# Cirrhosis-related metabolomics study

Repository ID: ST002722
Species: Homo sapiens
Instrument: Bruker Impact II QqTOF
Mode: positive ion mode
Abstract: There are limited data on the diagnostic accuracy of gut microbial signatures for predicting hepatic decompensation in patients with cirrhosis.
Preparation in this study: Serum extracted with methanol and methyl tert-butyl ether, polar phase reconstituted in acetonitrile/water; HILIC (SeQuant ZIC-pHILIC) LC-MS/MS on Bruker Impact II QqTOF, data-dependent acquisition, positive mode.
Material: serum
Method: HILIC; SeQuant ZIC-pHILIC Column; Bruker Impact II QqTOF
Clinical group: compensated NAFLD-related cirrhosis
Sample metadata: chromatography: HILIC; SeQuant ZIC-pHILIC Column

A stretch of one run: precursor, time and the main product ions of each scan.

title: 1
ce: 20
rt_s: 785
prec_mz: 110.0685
mz: [82.0529, 83.0602, 110.0714]
rel: [59, 100, 45]

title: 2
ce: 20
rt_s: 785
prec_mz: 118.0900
mz: [118.0860]
rel: [100]

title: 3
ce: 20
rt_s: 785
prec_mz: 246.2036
mz: [88.0767, 246.2061]
rel: [20, 100]

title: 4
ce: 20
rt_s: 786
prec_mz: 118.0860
mz: [118.0863]
rel: [100]

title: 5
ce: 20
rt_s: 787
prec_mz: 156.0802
mz: [82.0524, 83.0601, 93.0446, 95.0602, 110.0715, 111.0753, 156.0767]
rel: [12, 22, 13, 9, 100, 6, 8]

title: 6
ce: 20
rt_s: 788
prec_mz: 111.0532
mz: [82.0520, 83.0600, 111.0553]
rel: [86, 100, 72]

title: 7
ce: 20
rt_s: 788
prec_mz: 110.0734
mz: [82.0520, 83.0610, 110.0712]
rel: [100, 93, 52]

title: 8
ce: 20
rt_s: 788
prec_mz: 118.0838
mz: [118.0859]
rel: [100]

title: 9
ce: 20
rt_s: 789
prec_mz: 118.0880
mz: [118.0862]
rel: [100]

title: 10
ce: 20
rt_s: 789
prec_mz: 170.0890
mz: [95.0606, 96.0685, 109.0762, 124.0861, 126.1039, 170.0911]
rel: [25, 100, 24, 12, 14, 34]

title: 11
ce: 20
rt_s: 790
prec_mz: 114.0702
mz: [70.0655]
rel: [100]

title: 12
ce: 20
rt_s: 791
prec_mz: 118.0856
mz: [118.0860]
rel: [100]

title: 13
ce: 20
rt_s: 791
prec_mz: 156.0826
mz: [82.0524, 83.0602, 93.0448, 95.0606, 110.0714, 111.0743]
rel: [9, 18, 10, 7, 100, 6]

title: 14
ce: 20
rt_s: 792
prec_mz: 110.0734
mz: [81.0449, 82.0528, 110.0717]
rel: [64, 100, 67]

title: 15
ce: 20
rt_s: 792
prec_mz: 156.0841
mz: [82.0527, 83.0600, 93.0449, 95.0602, 110.0713, 111.0740]
rel: [7, 17, 9, 8, 100, 6]

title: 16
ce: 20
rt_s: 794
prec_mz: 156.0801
mz: [82.0525, 83.0603, 93.0443, 95.0604, 110.0713, 111.0737, 156.0766]
rel: [9, 22, 11, 9, 100, 6, 12]

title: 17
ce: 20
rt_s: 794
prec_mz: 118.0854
mz: [72.0808, 118.0859]
rel: [30, 100]

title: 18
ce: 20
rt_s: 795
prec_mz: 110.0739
mz: [82.0526, 83.0607, 110.0718]
rel: [100, 62, 70]

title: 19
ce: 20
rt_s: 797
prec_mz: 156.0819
mz: [82.0525, 83.0604, 93.0447, 95.0605, 110.0715, 111.0744]
rel: [11, 21, 11, 8, 100, 6]

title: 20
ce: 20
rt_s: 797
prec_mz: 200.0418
mz: [98.9753]
rel: [100]

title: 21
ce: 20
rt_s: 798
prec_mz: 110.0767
mz: [81.0442, 82.0523, 83.0602]
rel: [66, 92, 100]

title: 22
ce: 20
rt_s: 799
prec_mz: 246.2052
mz: [88.0755, 246.2064]
rel: [27, 100]

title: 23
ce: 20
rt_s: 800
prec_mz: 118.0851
mz: [118.0865]
rel: [100]

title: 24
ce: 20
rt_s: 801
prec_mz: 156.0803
mz: [82.0525, 83.0603, 93.0446, 95.0601, 110.0713, 111.0748]
rel: [9, 21, 12, 9, 100, 7]

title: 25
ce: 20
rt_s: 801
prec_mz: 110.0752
mz: [81.0452, 82.0522, 83.0605, 110.0716]
rel: [73, 99, 68, 100]

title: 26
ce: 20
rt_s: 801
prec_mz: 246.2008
mz: [88.0763]
rel: [100]

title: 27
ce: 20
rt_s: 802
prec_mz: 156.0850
mz: [82.0527, 83.0602, 93.0445, 95.0605, 110.0712, 111.0741]
rel: [11, 20, 12, 9, 100, 6]

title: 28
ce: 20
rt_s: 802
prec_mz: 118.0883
mz: [118.0864]
rel: [100]

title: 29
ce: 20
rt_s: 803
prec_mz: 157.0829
mz: [82.0525, 83.0601, 93.0450, 95.0607, 110.0716, 111.0749]
rel: [11, 17, 13, 9, 100, 7]

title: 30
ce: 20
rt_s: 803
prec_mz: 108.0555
mz: [82.0530]
rel: [100]

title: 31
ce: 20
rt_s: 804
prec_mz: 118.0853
mz: [118.0856]
rel: [100]

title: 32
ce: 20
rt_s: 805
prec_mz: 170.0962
mz: [95.0608, 96.0678, 109.0761, 126.1025]
rel: [46, 100, 49, 21]

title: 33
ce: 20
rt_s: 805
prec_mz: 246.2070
mz: [88.0759, 246.2056]
rel: [22, 100]

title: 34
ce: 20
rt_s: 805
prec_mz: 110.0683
mz: [82.0520, 83.0606, 110.0713]
rel: [100, 60, 71]

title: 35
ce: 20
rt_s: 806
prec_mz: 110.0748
mz: [81.0449, 82.0526, 83.0603]
rel: [97, 78, 100]

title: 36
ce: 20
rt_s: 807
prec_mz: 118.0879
mz: [118.0864]
rel: [100]

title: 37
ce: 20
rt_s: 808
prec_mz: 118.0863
mz: [118.0865]
rel: [100]

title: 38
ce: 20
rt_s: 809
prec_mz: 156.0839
mz: [82.0525, 83.0602, 93.0449, 95.0599, 110.0712, 111.0742]
rel: [7, 19, 11, 10, 100, 6]

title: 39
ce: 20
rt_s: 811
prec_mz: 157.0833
mz: [82.0525, 83.0603, 93.0447, 95.0602, 110.0714, 111.0740]
rel: [10, 23, 12, 9, 100, 6]

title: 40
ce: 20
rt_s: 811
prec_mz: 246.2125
mz: [88.0758, 228.1951]
rel: [92, 100]

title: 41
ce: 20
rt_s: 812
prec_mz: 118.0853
mz: [72.0805, 118.0859]
rel: [27, 100]

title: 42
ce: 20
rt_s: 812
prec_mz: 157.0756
mz: [82.0523, 83.0605, 93.0449, 95.0598, 110.0713, 111.0744]
rel: [10, 20, 13, 9, 100, 6]

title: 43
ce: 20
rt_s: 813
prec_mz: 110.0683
mz: [82.0526, 83.0608, 110.0710]
rel: [100, 99, 53]

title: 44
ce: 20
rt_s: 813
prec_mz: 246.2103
mz: [228.1937]
rel: [100]

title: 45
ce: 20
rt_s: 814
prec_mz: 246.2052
mz: [88.0761, 246.2047]
rel: [32, 100]

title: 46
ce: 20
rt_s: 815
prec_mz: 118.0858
mz: [118.0865]
rel: [100]

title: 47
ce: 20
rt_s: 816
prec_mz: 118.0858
mz: [118.0865]
rel: [100]

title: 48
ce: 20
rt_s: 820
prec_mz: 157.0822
mz: [82.0524, 83.0600, 93.0449, 95.0610, 110.0713, 111.0748]
rel: [11, 20, 13, 6, 100, 6]

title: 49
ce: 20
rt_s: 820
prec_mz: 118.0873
mz: [118.0862]
rel: [100]

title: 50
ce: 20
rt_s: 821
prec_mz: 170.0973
mz: [96.0687, 109.0766]
rel: [100, 49]

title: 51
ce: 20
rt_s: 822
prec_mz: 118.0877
mz: [118.0867]
rel: [100]

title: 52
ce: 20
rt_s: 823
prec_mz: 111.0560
mz: [83.0603, 111.0555]
rel: [85, 100]

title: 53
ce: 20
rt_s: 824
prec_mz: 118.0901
mz: [118.0864]
rel: [100]

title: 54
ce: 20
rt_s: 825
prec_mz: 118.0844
mz: [118.0856]
rel: [100]

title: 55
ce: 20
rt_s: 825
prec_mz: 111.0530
mz: [82.0523, 83.0591, 111.0547]
rel: [73, 87, 100]

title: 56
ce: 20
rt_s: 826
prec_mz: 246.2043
mz: [246.2072]
rel: [100]

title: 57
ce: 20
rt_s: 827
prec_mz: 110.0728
mz: [83.0603]
rel: [100]

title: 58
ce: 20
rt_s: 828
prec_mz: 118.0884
mz: [118.0862]
rel: [100]

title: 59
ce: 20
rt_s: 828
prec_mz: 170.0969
mz: [96.0684]
rel: [100]

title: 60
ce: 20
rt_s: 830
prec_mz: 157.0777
mz: [82.0523, 83.0603, 93.0451, 95.0600, 110.0713, 111.0741]
rel: [8, 21, 12, 8, 100, 5]
